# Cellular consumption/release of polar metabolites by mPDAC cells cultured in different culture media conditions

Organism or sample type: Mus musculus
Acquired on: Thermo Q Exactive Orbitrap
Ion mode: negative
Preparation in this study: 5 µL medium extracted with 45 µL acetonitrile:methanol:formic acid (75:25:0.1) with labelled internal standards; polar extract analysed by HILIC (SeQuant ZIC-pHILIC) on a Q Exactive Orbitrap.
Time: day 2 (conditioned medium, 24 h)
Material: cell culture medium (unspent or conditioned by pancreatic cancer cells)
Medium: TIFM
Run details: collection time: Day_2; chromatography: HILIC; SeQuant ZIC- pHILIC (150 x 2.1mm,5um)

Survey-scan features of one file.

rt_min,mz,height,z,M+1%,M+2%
6.11,160.951,4.4e4,-,-,-
6.11,271.320,3.8e4,-,-,-
6.11,140.835,2.6e4,-,-,-
6.13,444.944,1.2e5,-,-,-
6.13,367.966,8.3e4,-,-,-
6.13,258.923,7.9e4,-,-,-
6.13,141.925,5.2e4,-,-,-
6.13,207.079,4.7e4,-,-,-
6.13,159.486,4.0e4,-,-,-
6.13,85.189,3.0e4,-,-,-
6.14,136.108,1.1e5,-,-,-
6.14,210.014,8.5e4,-,-,-
6.14,184.704,5.3e4,-,-,-
6.14,85.192,5.3e4,-,-,-
6.14,74.208,4.2e4,-,-,-
6.14,73.602,4.0e4,-,-,-
6.14,211.733,4.0e4,-,-,-
6.14,123.869,3.6e4,-,-,-
6.16,89.015,2.3e5,-,-,-
6.16,92.032,2.2e5,-,-,-
6.16,114.025,2.0e5,-,-,-
6.16,423.956,1.4e5,-,-,-
6.16,89.002,1.1e5,-,-,-
6.16,865.168,8.7e4,-,-,-
6.16,334.981,8.2e4,-,-,-
6.16,523.381,7.4e4,-,-,-
6.16,85.203,6.2e4,-,-,-
6.16,159.419,6.2e4,-,-,-
6.16,162.539,5.8e4,-,-,-
6.16,109.795,5.7e4,-,-,-
6.16,294.403,5.7e4,-,-,-
6.16,119.313,5.7e4,-,-,-
6.16,158.589,5.3e4,-,-,-
6.16,136.087,5.2e4,-,-,-
6.16,152.924,5.1e4,-,-,-
6.18,89.020,2.0e5,-,-,-
6.18,159.479,1.5e5,-,-,-
6.18,136.042,1.1e5,-,-,-
6.18,294.400,7.5e4,-,-,-
6.18,188.427,5.7e4,-,-,-
6.18,256.744,5.3e4,-,-,-
6.18,245.159,5.2e4,-,-,-
6.18,138.040,5.2e4,-,-,-
6.18,320.558,4.8e4,-,-,-
6.18,301.903,4.5e4,-,-,-
6.18,115.979,4.3e4,-,-,-
6.18,74.844,4.1e4,-,-,-
6.18,179.924,3.9e4,-,-,-
6.18,74.205,3.5e4,-,-,-
6.20,211.010,2.4e5,-,-,-
6.20,118.032,2.0e5,-,-,-
6.20,637.917,1.4e5,-,-,-
6.20,132.036,1.2e5,-,-,-
6.20,92.471,7.3e4,-,-,-
6.20,220.011,7.3e4,-,-,-
6.20,753.663,7.2e4,-,-,-
6.20,586.761,7.1e4,-,-,-
6.20,201.059,6.7e4,-,-,-
6.20,168.752,6.7e4,-,-,-
6.20,662.409,6.6e4,-,-,-
6.20,250.853,6.1e4,-,-,-
6.20,173.091,5.9e4,-,-,-
6.20,638.232,5.7e4,-,-,-
6.20,196.010,5.7e4,-,-,-
6.20,469.730,5.7e4,-,-,-
6.20,128.692,5.5e4,-,-,-
6.20,144.138,5.3e4,-,-,-
6.20,256.741,5.2e4,-,-,-
6.20,149.316,5.2e4,-,-,-
6.20,74.218,5.0e4,-,-,-
6.20,165.602,4.8e4,-,-,-
6.20,360.118,4.6e4,-,-,-
6.20,185.014,4.5e4,-,-,-
6.20,133.802,4.3e4,-,-,-
6.20,88.799,4.3e4,-,-,-
6.20,264.925,3.7e4,-,-,-
6.20,138.029,3.7e4,-,-,-
6.22,306.060,2.2e5,-,-,-
6.22,76.971,1.7e5,-,-,-
6.22,187.068,1.1e5,-,-,-
6.22,182.068,1.0e5,-,-,-
6.22,523.372,9.1e4,-,-,-
6.22,334.974,8.4e4,-,-,-
6.22,350.361,8.1e4,-,-,-
6.22,159.422,7.8e4,-,-,-
6.22,117.035,7.0e4,-,-,-
6.22,187.021,6.8e4,-,-,-
6.22,250.850,6.3e4,-,-,-
6.22,85.207,5.9e4,-,-,-
6.22,206.231,5.8e4,-,-,-
6.22,133.056,5.6e4,-,-,-
6.22,506.354,5.5e4,-,-,-
6.22,197.527,5.4e4,-,-,-
6.22,287.175,5.3e4,-,-,-
6.22,108.137,5.2e4,-,-,-
6.22,188.417,4.7e4,-,-,-
6.22,146.693,4.5e4,-,-,-
6.22,117.436,4.4e4,-,-,-
6.22,130.103,4.3e4,-,-,-
6.22,155.718,4.2e4,-,-,-
6.22,119.947,3.9e4,-,-,-
6.22,264.922,3.9e4,-,-,-
6.22,81.197,3.6e4,-,-,-
6.24,87.010,1.9e5,-,-,-
6.24,159.482,1.1e5,-,-,-
6.24,188.941,8.0e4,-,-,-
6.24,159.539,7.6e4,-,-,-
6.24,215.067,6.4e4,-,-,-
6.24,131.085,6.1e4,-,-,-
6.24,216.296,6.1e4,-,-,-
6.24,232.613,5.6e4,-,-,-
6.24,231.051,4.1e4,-,-,-
6.24,74.236,2.9e4,-,-,-
6.26,179.058,2.0e5,-,-,-
6.26,89.038,1.8e5,-,-,-
6.26,89.003,1.5e5,-,-,-
6.26,89.047,1.3e5,-,-,-
6.26,89.009,8.2e4,-,-,-
6.26,753.675,7.7e4,-,-,-
6.26,662.388,7.5e4,-,-,-
6.26,214.020,7.4e4,-,-,-
6.26,256.238,6.5e4,-,-,-
6.26,188.419,6.1e4,-,-,-
6.26,107.594,5.2e4,-,-,-
6.26,237.872,4.9e4,-,-,-
6.26,125.904,4.4e4,-,-,-
6.26,152.012,3.3e4,-,-,-
6.28,89.036,2.3e5,-,-,-
6.28,71.014,7.1e4,-,-,-
6.28,129.018,5.8e4,-,-,-
6.28,105.937,5.1e4,-,-,-
6.28,80.966,4.5e4,-,-,-
6.28,85.197,3.3e4,-,-,-
6.30,89.030,2.4e5,-,-,-
6.30,115.041,4.3e4,-,-,-
6.30,125.901,3.1e4,-,-,-
6.30,74.531,2.8e4,-,-,-
6.32,423.927,9.9e4,-,-,-
6.32,170.041,9.6e4,-,-,-
6.32,115.004,6.4e4,-,-,-
6.32,250.075,3.5e4,-,-,-
6.34,89.036,2.2e5,-,-,-
6.34,637.906,7.9e4,-,-,-
6.34,188.411,4.0e4,-,-,-
6.34,227.529,2.5e4,-,-,-
6.36,94.978,5.1e4,-,-,-
6.36,273.885,5.0e4,-,-,-
6.36,284.270,4.4e4,-,-,-
6.36,161.915,3.6e4,-,-,-
6.36,98.025,3.2e4,-,-,-
6.36,199.001,3.0e4,-,-,-
6.38,209.951,1.0e5,-,-,-
6.38,150.922,4.9e4,-,-,-
6.38,246.069,3.3e4,-,-,-
6.40,247.065,1.0e5,-,-,-
6.40,202.110,9.9e4,-,-,-
6.40,124.985,8.6e4,-,-,-
6.40,157.978,5.1e4,-,-,-
6.40,339.930,4.4e4,-,-,-
6.40,148.971,3.7e4,-,-,-
6.40,357.941,3.2e4,-,-,-
6.40,145.972,3.0e4,-,-,-
6.40,391.911,2.2e4,-,-,-
6.40,122.026,2.1e4,-,-,-
6.42,314.933,6.4e4,-,-,-
6.42,243.901,4.3e4,-,-,-
6.42,350.863,3.4e4,-,-,-
6.42,123.006,2.4e4,-,-,-
6.44,76.971,1.4e5,-,-,-
6.44,212.043,9.9e4,-,-,-
6.44,101.982,4.8e4,-,-,-
6.44,185.966,2.6e4,-,-,-
6.44,207.947,2.4e4,-,-,-
6.46,264.111,1.1e5,-,-,-
6.46,158.120,7.3e4,-,-,-
6.46,204.089,5.8e4,-,-,-
6.46,637.929,3.5e4,-,-,-
6.46,157.125,2.3e4,-,-,-
6.48,237.952,2.0e5,-,-,-
6.48,160.099,7.5e4,-,-,-
6.52,295.923,4.6e4,-,-,-
6.52,423.943,3.2e4,-,-,-
6.52,228.934,2.3e4,-,-,-
6.54,315.930,4.3e4,-,-,-
6.54,115.004,3.8e4,-,-,-
6.54,139.977,2.9e4,-,-,-
6.54,220.938,2.5e4,-,-,-
6.56,149.996,3.1e4,-,-,-
6.56,165.080,2.4e4,-,-,-
6.56,199.956,2.1e4,-,-,-
6.60,101.025,4.7e4,-,-,-
6.60,356.174,2.5e4,-,-,-
6.60,334.975,2.1e4,-,-,-
6.60,167.059,2.1e4,-,-,-
6.60,248.082,2.0e4,-,-,-
6.62,300.122,6.1e4,-,-,-
6.62,119.036,4.7e4,-,-,-
6.62,94.984,4.6e4,-,-,-
6.62,226.077,3.9e4,-,-,-
6.62,134.974,2.3e4,-,-,-
